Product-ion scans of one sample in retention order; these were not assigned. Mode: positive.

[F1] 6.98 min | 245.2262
{"ions": [[81.0703,0.57],[93.0702,0.47],[95.0858,0.68],[121.1012,0.70],[133.1011,0.76],[147.1167,0.52],[161.1323,0.84],[163.1479,0.44],[175.1480,0.54],[245.2260,1.00]]}

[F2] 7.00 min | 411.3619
{"ions": [[81.0704,0.43],[95.0859,1.00],[107.0858,0.69],[109.1014,0.47],[121.1013,0.62],[135.1169,0.39],[149.1325,0.55],[163.1481,0.84],[175.1481,0.28],[189.1636,0.40]]}

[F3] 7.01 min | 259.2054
{"ions": [[69.0705,0.25],[119.0858,0.38],[123.1170,0.29],[133.1012,0.27],[145.1012,0.29],[159.1168,0.30],[161.1326,0.26],[175.1483,1.00],[201.1641,0.33],[259.2056,0.46]]}

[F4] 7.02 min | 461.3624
{"ions": [[95.0859,0.41],[99.0808,0.34],[107.0859,0.25],[109.1014,0.47],[121.1015,0.31],[127.0755,0.64],[129.0910,0.48],[133.1013,0.30],[137.0961,0.27],[155.1066,1.00]]}

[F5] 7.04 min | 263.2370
{"ions": [[67.0549,0.70],[69.0706,0.20],[81.0705,0.99],[93.0704,0.23],[95.0860,1.00],[109.1015,0.56],[121.1014,0.25],[123.1170,0.27],[133.1012,0.23],[263.2368,0.22]]}

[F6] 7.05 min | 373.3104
{"ions": [[69.0705,0.53],[81.0704,0.77],[95.0860,0.91],[97.1016,0.61],[107.0859,0.78],[109.1015,1.00],[121.1014,0.76],[123.1170,0.84],[135.1169,0.77],[149.1326,0.52]]}

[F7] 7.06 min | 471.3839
{"ions": [[63.9024,0.61],[81.0704,0.66],[95.0859,1.00],[107.0860,0.79],[109.1016,0.96],[121.1015,0.74],[123.1172,0.55],[145.1013,0.56],[147.1168,0.58],[251.1638,0.65]]}

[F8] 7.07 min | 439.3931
{"ions": [[69.0705,0.42],[81.0704,0.61],[95.0860,1.00],[107.0858,0.76],[109.1015,0.86],[121.1014,0.71],[123.1170,0.47],[135.1170,0.55],[149.1326,0.55],[203.1795,0.54]]}

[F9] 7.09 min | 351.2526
{"ions": [[93.0703,0.24],[105.0702,0.06],[107.0858,0.46],[109.1017,0.06],[121.0651,0.12],[133.1013,0.53],[135.1168,0.25],[161.0960,0.51],[179.1066,1.00],[180.1101,0.07]]}

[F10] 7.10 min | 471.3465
{"ions": [[81.0705,0.15],[95.0860,0.19],[107.0859,0.14],[109.1015,0.19],[121.1014,0.14],[229.1588,1.00],[233.1538,0.16],[247.1694,0.17],[453.3361,0.28],[471.3481,0.18]]}

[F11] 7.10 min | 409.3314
{"ions": [[69.0706,1.00],[81.0704,0.61],[83.0861,0.78],[95.0860,0.83],[97.1017,0.46],[109.1016,0.72],[123.1171,0.45],[127.0391,0.62],[165.0911,0.75],[183.1018,0.86]]}

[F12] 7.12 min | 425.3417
{"ions": [[81.0703,0.59],[95.0860,1.00],[99.0808,0.49],[107.0858,0.67],[109.1015,0.79],[121.1014,0.76],[127.0756,0.59],[133.1013,0.43],[135.1170,0.42],[161.1325,0.41]]}

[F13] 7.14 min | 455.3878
{"ions": [[67.0549,0.38],[81.0703,0.62],[95.0858,0.97],[107.0857,0.58],[109.1014,1.00],[121.1013,0.67],[123.1169,0.61],[135.1168,0.40],[147.1166,0.31],[161.1323,0.33]]}

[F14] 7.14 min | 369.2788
{"ions": [[69.0705,1.00],[81.0703,0.58],[93.0702,0.30],[95.0859,0.65],[107.0858,0.47],[109.1014,0.51],[119.0857,0.30],[121.1013,0.31],[131.0855,0.40],[145.1011,0.34]]}

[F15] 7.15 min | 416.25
{"ions": [[165.0545,1.00],[166.0578,0.14],[189.1636,0.06],[191.1792,0.12]]}

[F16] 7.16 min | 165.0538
{"ions": [[72.9376,0.03],[81.0703,0.02],[109.0650,0.03],[113.9638,0.11],[115.9642,0.55],[116.9720,0.14],[133.9745,0.05],[137.0595,0.03],[163.0387,0.50],[165.0544,1.00]]}

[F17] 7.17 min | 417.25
{"ions": [[165.0545,1.00],[166.0578,0.62],[167.0594,0.10],[189.1636,0.05],[190.1670,0.06],[191.1797,0.09],[192.1827,0.11]]}

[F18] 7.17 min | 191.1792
{"ions": [[69.0705,0.29],[83.0859,0.16],[93.0703,0.23],[95.0859,0.80],[107.0858,0.45],[109.1014,0.39],[121.1013,0.83],[135.1168,0.66],[149.1324,0.20],[191.1794,1.00]]}

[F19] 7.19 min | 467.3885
{"ions": [[81.0703,0.65],[95.0859,0.96],[107.0857,0.62],[109.1014,1.00],[121.1013,0.78],[123.1169,0.59],[133.1012,0.44],[135.1168,0.52],[147.1169,0.43],[161.1322,0.42]]}

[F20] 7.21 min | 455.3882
{"ions": [[81.0704,0.53],[95.0859,1.00],[107.0858,0.73],[109.1014,0.87],[121.1013,0.64],[123.1169,0.74],[135.1167,0.40],[147.1167,0.43],[161.1323,0.48],[175.1480,0.41]]}

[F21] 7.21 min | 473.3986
{"ions": [[69.0705,0.36],[81.0704,0.46],[93.0703,0.24],[95.0859,1.00],[107.0858,0.48],[109.1015,0.76],[121.1013,0.39],[123.1170,0.78],[133.1012,0.29],[135.1169,0.31]]}

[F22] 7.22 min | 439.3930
{"ions": [[69.0705,0.46],[81.0704,0.63],[95.0860,1.00],[107.0859,0.83],[109.1015,0.93],[121.1014,0.74],[123.1170,0.52],[135.1169,0.57],[147.1169,0.47],[149.1325,0.48]]}

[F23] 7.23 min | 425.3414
{"ions": [[81.0705,0.61],[95.0860,1.00],[107.0859,0.68],[109.1015,0.84],[121.1015,0.74],[133.1012,0.43],[135.1171,0.56],[177.1638,0.43],[189.1639,0.49],[203.1796,0.64]]}

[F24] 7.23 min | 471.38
{"ions": [[81.0705,0.32],[95.0860,0.40],[107.0860,0.66],[109.1016,0.35],[121.1015,0.40],[123.1171,0.22],[135.1170,0.25],[147.1169,0.25],[149.1326,0.22],[163.1483,1.00]]}

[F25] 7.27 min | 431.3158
{"ions": [[67.0549,0.09],[81.0704,0.08],[85.0289,0.27],[95.0859,0.17],[107.0858,0.11],[109.1014,0.14],[111.0443,1.00],[123.1170,0.10],[133.1012,0.10],[431.3152,0.23]]}

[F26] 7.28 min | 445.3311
{"ions": [[69.0705,0.35],[81.0704,0.34],[95.0859,0.46],[107.0858,0.27],[109.1015,0.31],[121.1013,0.32],[135.1169,0.24],[165.0910,0.29],[167.0705,0.24],[445.3325,1.00]]}

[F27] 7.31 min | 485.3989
{"ions": [[69.0706,0.44],[81.0705,0.77],[93.0706,0.39],[95.0861,0.89],[107.0861,0.82],[109.1016,1.00],[119.0858,0.51],[121.1015,0.70],[123.1172,0.68],[135.1169,0.55]]}

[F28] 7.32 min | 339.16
{"ions": [[159.0114,0.22],[169.0320,0.19],[171.0113,0.22],[172.9905,0.27],[176.9855,0.58],[187.0062,0.38],[189.0055,0.19],[191.0012,1.00],[201.0221,0.20],[205.0168,0.23]]}

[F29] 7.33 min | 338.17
{"ions": [[131.0005,0.20],[157.0161,0.28],[169.0161,0.24],[170.9957,0.38],[174.9904,0.58],[185.0112,0.46],[189.0060,1.00],[191.0012,0.31],[199.0266,0.19],[203.0213,0.22]]}

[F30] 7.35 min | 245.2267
{"ions": [[81.0705,0.51],[95.0860,0.60],[109.1016,0.37],[119.0859,0.52],[121.1016,0.50],[133.1014,0.73],[147.1170,0.60],[161.1327,0.61],[175.1484,0.53],[245.2265,1.00]]}

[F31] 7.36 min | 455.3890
{"ions": [[67.0549,0.31],[69.0706,0.31],[81.0705,0.59],[95.0860,1.00],[107.0860,0.58],[109.1016,0.92],[121.1015,0.61],[123.1171,0.57],[135.1170,0.35],[147.1170,0.32]]}

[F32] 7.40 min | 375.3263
{"ions": [[67.0550,0.13],[69.0706,0.22],[81.0705,0.46],[83.0862,0.15],[95.0861,0.44],[107.0860,0.21],[109.1017,1.00],[121.1016,0.32],[123.1172,0.57],[135.1171,0.42]]}

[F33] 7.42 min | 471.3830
{"ions": [[69.0704,0.40],[81.0703,0.55],[95.0858,0.97],[107.0858,0.62],[109.1013,1.00],[121.1012,0.75],[123.1169,0.60],[135.1166,0.50],[147.1166,0.46],[165.0910,0.50]]}

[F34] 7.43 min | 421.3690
{"ions": [[69.0706,0.39],[83.0861,0.28],[95.0861,0.18],[97.1017,0.20],[139.0755,1.00],[167.1068,0.23],[181.1224,0.41],[195.1382,0.40],[209.1537,0.24],[403.3576,0.23]]}

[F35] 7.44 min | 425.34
{"ions": [[81.0705,0.14],[95.0861,0.27],[107.0860,0.16],[109.1016,0.25],[119.0859,0.14],[121.1015,0.18],[133.1014,0.15],[135.1171,0.19],[147.1171,0.14],[205.1590,1.00]]}

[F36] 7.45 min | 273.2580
{"ions": [[69.0706,0.55],[81.0705,0.65],[95.0861,1.00],[107.0860,0.68],[109.1016,0.93],[121.1015,0.74],[123.1172,0.60],[135.1171,0.58],[149.1326,0.73],[163.1483,0.76]]}

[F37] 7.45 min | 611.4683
{"ions": [[67.0550,0.64],[81.0705,1.00],[93.0705,0.61],[95.0861,0.78],[107.0861,0.48],[119.0859,0.53],[121.1016,0.48],[133.1015,0.53],[145.1015,0.47],[159.1172,0.52]]}

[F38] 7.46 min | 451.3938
{"ions": [[81.0705,0.69],[95.0861,1.00],[107.0860,0.72],[109.1016,0.95],[121.1015,0.90],[123.1171,0.58],[135.1171,0.54],[161.1328,0.56],[175.1484,0.48],[189.1640,0.49]]}

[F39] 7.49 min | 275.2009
{"ions": [[95.0859,0.04],[107.0858,0.05],[119.0857,0.08],[121.1016,0.07],[159.1169,0.11],[173.1325,0.09],[187.1482,0.16],[229.1952,1.00],[230.1986,0.10],[275.2005,0.08]]}

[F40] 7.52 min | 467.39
{"ions": [[69.0705,0.42],[81.0704,0.52],[95.0859,0.83],[97.1016,0.42],[107.0858,0.66],[109.1014,1.00],[121.1012,0.65],[123.1169,0.65],[133.1011,0.45],[147.1167,0.48]]}

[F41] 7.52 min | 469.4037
{"ions": [[69.0705,0.44],[81.0705,0.66],[95.0860,1.00],[107.0857,0.61],[109.1017,0.87],[121.1014,0.63],[123.1170,0.49],[133.1013,0.41],[135.1171,0.48],[147.1167,0.39]]}

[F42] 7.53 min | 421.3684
{"ions": [[69.0706,0.53],[83.0861,0.38],[95.0860,0.22],[97.1016,0.24],[139.0755,1.00],[167.1068,0.28],[181.1225,0.47],[195.1380,0.47],[209.1537,0.30],[403.3575,0.23]]}

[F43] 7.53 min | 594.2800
{"ions": [[447.2168,0.05],[460.2251,0.13],[461.2316,0.18],[462.2358,0.07],[505.2213,0.09],[506.2219,0.04],[533.2553,1.00],[534.2583,0.66],[535.2613,0.06],[594.2792,0.53]]}

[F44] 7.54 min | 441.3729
{"ions": [[69.0705,0.37],[81.0704,0.61],[95.0860,1.00],[107.0859,0.49],[109.1015,0.79],[121.1014,0.54],[123.1170,0.39],[133.1013,0.38],[135.1169,0.37],[219.1740,0.38]]}

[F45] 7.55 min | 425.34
{"ions": [[81.0703,0.56],[95.0858,1.00],[107.0857,0.61],[109.1013,0.94],[121.1012,0.68],[123.1168,0.52],[135.1167,0.69],[147.1166,0.53],[149.1322,0.60],[191.1791,0.46]]}

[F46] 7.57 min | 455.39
{"ions": [[69.0705,0.45],[81.0704,0.63],[95.0860,1.00],[107.0859,0.73],[109.1015,1.00],[121.1014,0.78],[123.1170,0.73],[133.1013,0.53],[135.1169,0.54],[147.1168,0.50]]}

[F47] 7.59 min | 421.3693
{"ions": [[69.0705,0.79],[83.0860,0.63],[95.0860,0.66],[97.1016,0.45],[109.1015,0.44],[139.0754,1.00],[181.1223,0.65],[195.1379,0.81],[209.1534,0.43],[403.3573,0.47]]}

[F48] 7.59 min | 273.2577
{"ions": [[69.0705,0.26],[81.0704,0.23],[95.0859,0.31],[107.0858,0.25],[109.1014,0.33],[121.1013,0.26],[135.1169,0.19],[149.1324,0.40],[163.1481,1.00],[273.2575,0.15]]}

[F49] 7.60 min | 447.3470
{"ions": [[81.0704,0.48],[95.0859,0.88],[107.0858,0.59],[109.1015,0.93],[121.1014,0.90],[123.1170,0.57],[133.1012,0.48],[135.1169,1.00],[147.1170,0.50],[177.1274,0.73]]}

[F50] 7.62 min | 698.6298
{"ions": [[60.0451,1.00],[67.0549,0.23],[69.0705,0.17],[81.0704,0.36],[83.0860,0.20],[95.0860,0.39],[109.1015,0.17],[133.1013,0.16],[262.2528,0.62],[280.2635,0.37]]}

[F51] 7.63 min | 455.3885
{"ions": [[69.0705,0.53],[81.0705,0.57],[95.0860,1.00],[107.0859,0.61],[109.1015,0.91],[119.0858,0.33],[121.1015,0.66],[123.1170,0.56],[133.1014,0.32],[135.1169,0.51]]}

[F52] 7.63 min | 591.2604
{"ions": [[473.2337,0.04],[487.2496,0.05],[490.2371,0.03],[531.2393,0.64],[532.2427,0.16],[562.2200,0.04],[563.2737,0.03],[591.2603,1.00]]}

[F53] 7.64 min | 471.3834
{"ions": [[69.0706,0.34],[81.0705,0.54],[95.0861,1.00],[107.0860,0.81],[109.1016,0.79],[121.1016,0.59],[123.1173,0.45],[133.1014,0.36],[135.1170,0.37],[147.1171,0.34]]}

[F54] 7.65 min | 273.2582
{"ions": [[69.0706,0.40],[81.0706,0.98],[95.0861,1.00],[107.0861,0.54],[109.1017,0.72],[121.1016,0.59],[149.1328,0.49],[161.1328,0.49],[163.1483,0.50],[273.2587,0.49]]}

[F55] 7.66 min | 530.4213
{"ions": [[81.0705,0.62],[95.0860,0.83],[107.0859,0.60],[109.1016,0.71],[121.1014,0.88],[123.1171,0.57],[133.1015,0.35],[135.1172,0.46],[147.1169,0.34],[149.1325,1.00]]}

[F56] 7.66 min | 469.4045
{"ions": [[69.0706,0.53],[81.0705,0.54],[95.0860,0.92],[107.0859,0.66],[109.1016,1.00],[121.1014,0.66],[123.1172,0.56],[133.1013,0.49],[135.1171,0.49],[147.1170,0.44]]}

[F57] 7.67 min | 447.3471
{"ions": [[81.0704,0.52],[95.0860,1.00],[107.0859,0.62],[109.1015,0.82],[121.1014,0.94],[123.1171,0.47],[133.1013,0.50],[135.1169,0.91],[147.1171,0.44],[177.1275,0.68]]}

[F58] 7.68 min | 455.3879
{"ions": [[69.0704,0.50],[81.0703,0.48],[83.0859,0.35],[95.0859,0.84],[97.1015,0.44],[107.0857,0.70],[109.1014,1.00],[121.1013,0.62],[123.1169,0.59],[135.1168,0.44]]}

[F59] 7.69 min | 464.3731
{"ions": [[81.0703,0.54],[95.0859,1.00],[107.0858,0.56],[109.1014,0.89],[121.1013,0.72],[123.1168,0.61],[135.1168,0.83],[147.1170,0.48],[177.1273,0.66],[195.1380,0.96]]}

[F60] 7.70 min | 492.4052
{"ions": [[67.0549,0.97],[69.0705,0.41],[81.0704,0.69],[83.0860,0.28],[93.0703,0.32],[95.0860,0.63],[107.0859,0.35],[109.1015,1.00],[121.1014,0.32],[135.1170,0.22]]}

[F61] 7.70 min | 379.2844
{"ions": [[93.0704,0.19],[107.0859,0.39],[109.1015,0.07],[121.0651,0.12],[133.1014,0.48],[135.1170,0.24],[161.0962,0.47],[179.1068,1.00],[180.1103,0.06],[197.1173,0.06]]}

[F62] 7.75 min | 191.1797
{"ions": [[69.0706,0.21],[83.0861,0.10],[93.0704,0.17],[95.0860,0.60],[107.0860,0.33],[109.1016,0.32],[121.1015,0.65],[135.1170,0.54],[149.1328,0.13],[191.1796,1.00]]}

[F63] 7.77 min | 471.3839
{"ions": [[69.0705,0.64],[81.0705,0.65],[83.0862,0.60],[95.0859,0.95],[107.0859,0.81],[109.1016,1.00],[121.1014,0.85],[123.1171,0.52],[135.1169,0.51],[147.1172,0.57]]}

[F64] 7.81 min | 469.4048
{"ions": [[69.0705,0.68],[81.0704,0.66],[95.0859,0.98],[97.1016,0.90],[107.0858,0.93],[109.1014,1.00],[121.1013,0.93],[123.1170,0.71],[135.1169,0.63],[147.1168,0.61]]}

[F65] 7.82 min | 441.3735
{"ions": [[81.0706,0.65],[95.0861,0.95],[107.0861,0.67],[109.1016,1.00],[121.1015,0.78],[123.1173,0.54],[133.1015,0.57],[135.1171,0.60],[147.1171,0.49],[149.1328,0.61]]}

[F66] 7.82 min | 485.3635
{"ions": [[81.0705,0.12],[95.0862,0.20],[109.1016,0.20],[121.1016,0.16],[123.1172,0.14],[215.1435,0.16],[229.1591,1.00],[233.1539,0.19],[247.1698,0.24],[467.3530,0.16]]}

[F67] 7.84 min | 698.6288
{"ions": [[60.0450,1.00],[67.0548,0.23],[69.0704,0.19],[81.0703,0.36],[83.0859,0.17],[95.0858,0.40],[97.1014,0.15],[109.1012,0.23],[262.2525,0.61],[280.2628,0.36]]}

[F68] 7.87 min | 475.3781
{"ions": [[95.0859,0.53],[99.0809,0.30],[107.0859,0.37],[109.1015,0.56],[121.1014,0.38],[127.0755,0.62],[129.0912,0.46],[133.1013,0.36],[137.0962,0.31],[155.1066,1.00]]}

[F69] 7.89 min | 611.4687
{"ions": [[67.0549,0.36],[81.0705,0.54],[93.0704,0.43],[95.0860,0.53],[107.0860,0.30],[109.1015,0.30],[119.0858,0.30],[121.1014,0.31],[133.1012,0.33],[283.2632,1.00]]}

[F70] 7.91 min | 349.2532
{"ions": [[81.0705,0.55],[93.0704,0.82],[105.0703,0.71],[107.0859,0.81],[119.0858,0.94],[121.1015,1.00],[131.0857,0.67],[133.1016,0.56],[145.1014,0.69],[157.1014,0.50]]}

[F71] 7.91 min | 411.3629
{"ions": [[69.0705,0.35],[81.0705,0.63],[95.0861,1.00],[107.0859,0.44],[109.1016,0.85],[121.1015,0.57],[123.1171,0.45],[135.1170,0.36],[163.1482,0.54],[393.3527,0.37]]}

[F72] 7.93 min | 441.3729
{"ions": [[69.0704,0.41],[81.0703,0.66],[95.0858,0.96],[107.0857,0.70],[109.1013,1.00],[121.1012,0.55],[123.1168,0.55],[135.1167,0.56],[149.1323,0.49],[161.1322,0.36]]}

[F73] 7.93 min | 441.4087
{"ions": [[69.0704,0.41],[81.0703,0.61],[95.0858,1.00],[107.0857,0.61],[109.1013,0.94],[121.1012,0.61],[123.1169,0.55],[135.1167,0.53],[149.1323,0.48],[161.1324,0.39]]}

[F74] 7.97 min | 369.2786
{"ions": [[81.0706,0.75],[95.0861,0.86],[107.0861,0.83],[109.1018,0.67],[121.1016,0.62],[123.1172,0.95],[133.1016,0.53],[161.1328,0.62],[323.2739,1.00],[351.2691,0.65]]}

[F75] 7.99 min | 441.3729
{"ions": [[69.0705,0.50],[81.0704,0.62],[83.0861,0.44],[95.0860,1.00],[107.0859,0.77],[109.1015,0.98],[121.1014,0.93],[123.1170,0.87],[135.1168,0.62],[149.1325,0.87]]}

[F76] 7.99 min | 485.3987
{"ions": [[69.0705,0.20],[81.0704,0.32],[93.0702,0.26],[95.0860,0.34],[107.0858,0.70],[109.1014,0.21],[121.1013,0.36],[135.1168,0.22],[147.1167,0.24],[163.1480,1.00]]}

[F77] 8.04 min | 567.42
{"ions": [[93.0704,0.50],[105.0703,0.51],[107.0859,0.55],[119.0859,1.00],[121.1015,0.55],[133.1014,0.71],[145.1013,0.98],[157.1013,0.55],[159.1169,0.52],[173.1326,0.40]]}

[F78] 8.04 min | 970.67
{"ions": [[969.6694,0.95],[970.6725,1.00]]}

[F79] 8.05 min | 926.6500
{"ions": [[925.6462,1.00],[926.6497,0.99]]}

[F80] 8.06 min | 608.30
{"ions": [[447.2160,0.05],[459.2173,0.04],[460.2253,0.14],[461.2329,0.24],[462.2379,0.09],[547.2715,1.00],[548.2747,0.83],[549.2772,0.09],[575.2661,0.05],[608.2959,0.47]]}

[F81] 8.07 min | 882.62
{"ions": [[881.6180,1.00],[882.6212,0.92]]}

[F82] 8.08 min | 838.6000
{"ions": [[64.0273,0.02],[838.5951,1.00]]}

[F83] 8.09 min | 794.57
{"ions": [[793.5640,1.00],[794.5670,0.80]]}

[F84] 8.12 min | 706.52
{"ions": [[705.5121,1.00],[706.5153,0.90]]}

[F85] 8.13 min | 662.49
{"ions": [[64.0805,0.03],[662.4906,1.00]]}

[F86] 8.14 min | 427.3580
{"ions": [[81.0706,0.27],[95.0861,1.00],[107.0861,0.30],[109.1017,0.88],[121.1016,0.39],[123.1173,0.26],[135.1171,0.37],[147.1170,0.32],[149.1328,0.38],[205.1955,0.40]]}

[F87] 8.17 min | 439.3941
{"ions": [[69.0706,0.27],[81.0705,0.45],[95.0860,0.80],[107.0860,0.40],[109.1016,1.00],[121.1015,0.46],[123.1171,0.51],[135.1171,0.37],[149.1326,0.38],[163.1483,0.34]]}

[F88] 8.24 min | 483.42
{"ions": [[69.0705,0.44],[81.0705,0.64],[95.0860,0.95],[107.0860,0.55],[109.1015,1.00],[121.1015,0.67],[123.1171,0.67],[135.1169,0.50],[149.1326,0.41],[161.1327,0.41]]}

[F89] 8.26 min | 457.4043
{"ions": [[69.0705,0.41],[81.0704,0.61],[95.0859,0.86],[107.0858,0.55],[109.1015,1.00],[121.1014,0.61],[123.1170,0.60],[135.1170,0.49],[149.1325,0.50],[411.3631,0.40]]}

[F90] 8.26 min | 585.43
{"ions": [[81.0704,0.50],[93.0703,0.64],[95.0495,1.00],[105.0701,0.55],[107.0859,0.70],[119.0857,0.97],[121.1014,0.72],[133.1013,0.67],[145.1013,0.90],[157.1012,0.60]]}

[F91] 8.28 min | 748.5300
{"ions": [[89.0601,0.01],[351.2127,0.01],[463.2516,0.05],[464.2530,0.02],[748.5258,1.00]]}

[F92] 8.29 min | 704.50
{"ions": [[419.2249,0.04],[420.2280,0.01],[704.4997,1.00]]}

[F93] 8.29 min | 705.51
{"ions": [[164.0939,0.01],[419.2284,0.02],[420.2289,0.01],[421.2321,0.01],[705.5076,1.00]]}

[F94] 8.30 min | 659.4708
{"ions": [[89.0603,0.01],[375.1987,0.03],[376.2019,0.01],[659.4703,1.00]]}

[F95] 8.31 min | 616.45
{"ions": [[331.1722,0.03],[332.1768,0.01],[616.4476,1.00]]}

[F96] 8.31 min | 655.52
{"ions": [[89.0602,0.19],[133.0861,0.05],[311.2945,1.00],[312.2979,0.37]]}

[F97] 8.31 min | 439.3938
{"ions": [[69.0705,0.30],[81.0704,0.53],[95.0860,0.83],[107.0859,0.56],[109.1015,1.00],[121.1014,0.49],[123.1170,0.54],[135.1170,0.44],[149.1326,0.44],[163.1482,0.32]]}

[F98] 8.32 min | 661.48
{"ions": [[95.0863,0.01],[375.2007,0.01],[376.2050,0.01],[661.4835,1.00]]}

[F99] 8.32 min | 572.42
{"ions": [[287.1467,0.03],[288.1511,0.01],[572.4224,1.00]]}

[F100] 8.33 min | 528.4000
{"ions": [[63.8992,0.03],[243.1201,0.03],[528.3957,1.00]]}

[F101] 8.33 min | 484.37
{"ions": [[63.8274,0.02],[199.0944,0.01],[484.3701,1.00]]}

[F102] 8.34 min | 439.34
{"ions": [[63.8845,0.12],[81.0705,0.18],[95.0860,0.26],[107.0861,0.15],[109.1016,0.32],[121.1015,0.16],[123.1173,0.19],[135.1169,0.13],[149.1329,0.15],[439.3401,1.00]]}

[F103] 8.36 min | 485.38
{"ions": [[57.0706,0.01],[81.0704,0.01],[89.0602,0.01],[93.0702,0.01],[95.0861,0.01],[107.0856,0.01],[109.1015,0.02],[133.1012,0.01],[135.1171,0.01],[485.3798,1.00]]}

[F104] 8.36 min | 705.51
{"ions": [[81.0705,0.01],[89.0603,0.01],[164.0930,0.01],[705.5115,1.00]]}

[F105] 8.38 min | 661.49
{"ions": [[81.0704,0.01],[95.0860,0.01],[109.1019,0.01],[121.1019,0.01],[349.1978,0.01],[661.4844,1.00]]}

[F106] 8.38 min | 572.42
{"ions": [[81.0706,0.01],[89.0601,0.02],[287.1465,0.03],[315.1956,0.01],[572.4214,1.00]]}

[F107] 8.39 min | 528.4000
{"ions": [[89.0604,0.02],[243.1199,0.02],[528.3962,1.00]]}

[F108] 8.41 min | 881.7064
{"ions": [[597.4365,0.03],[881.6967,1.00]]}

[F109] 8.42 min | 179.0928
{"ions": [[56.0138,0.26],[68.0501,0.06],[95.0608,0.28],[97.0399,0.16],[110.0717,0.07],[136.0869,0.14],[137.0821,1.00],[138.1023,0.09],[161.0820,0.06],[179.0935,0.16]]}

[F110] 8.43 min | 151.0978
{"ions": [[68.0501,0.16],[69.0454,0.15],[82.0657,0.06],[83.0610,0.11],[109.0766,0.15],[110.0717,0.49],[111.0795,0.66],[124.0872,0.16],[134.0714,0.13],[151.0978,1.00]]}

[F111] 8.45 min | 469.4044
{"ions": [[69.0706,0.57],[81.0704,0.64],[83.0860,0.59],[95.0860,0.93],[97.1016,0.80],[107.0859,0.68],[109.1015,1.00],[121.1014,0.85],[123.1170,0.72],[135.1171,0.55]]}

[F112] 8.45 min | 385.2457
{"ions": [[57.0706,0.04],[71.0861,0.05],[102.0124,0.40],[118.9735,0.06],[160.9951,0.78],[273.1202,1.00],[274.1227,0.07],[385.2460,0.31]]}

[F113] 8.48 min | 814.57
{"ions": [[447.2178,0.05],[461.2345,0.08],[462.2379,0.06],[507.2779,0.09],[534.2630,0.22],[535.2706,1.00],[536.2740,0.48],[537.2759,0.05]]}

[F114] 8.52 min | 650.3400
{"ions": [[460.2241,0.13],[461.2327,0.23],[462.2362,0.10],[533.2547,0.22],[534.2577,0.11],[589.3177,1.00],[590.3207,0.76],[593.2755,0.13],[594.2786,0.10],[650.3423,0.26]]}

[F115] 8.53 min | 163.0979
{"ions": [[54.0345,0.87],[81.0452,0.68],[95.0607,0.10],[107.0858,0.06],[121.0639,0.10],[121.0762,0.06],[122.0714,1.00],[136.0869,0.42],[140.0819,0.06],[163.0978,0.94]]}

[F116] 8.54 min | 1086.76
{"ions": [[1085.7538,0.85],[1086.7566,1.00]]}

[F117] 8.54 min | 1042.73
{"ions": [[1041.7290,0.90],[1042.7316,1.00]]}

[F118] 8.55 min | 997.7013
{"ions": [[997.7009,1.00]]}

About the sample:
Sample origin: Euphorbiaceae
MS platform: Q-Exactive Plus
Study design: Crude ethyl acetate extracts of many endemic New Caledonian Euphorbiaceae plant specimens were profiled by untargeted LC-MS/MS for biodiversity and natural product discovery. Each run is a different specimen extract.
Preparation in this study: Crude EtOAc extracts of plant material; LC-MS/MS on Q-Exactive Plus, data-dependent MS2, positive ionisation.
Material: plant crude extract
Setting: New Caledonia
Extract: ethyl acetate
Method: Q-Exactive Plus, ddMS2, positive mode
Title: New Caledonian Euphorbiaceae part2
MassIVE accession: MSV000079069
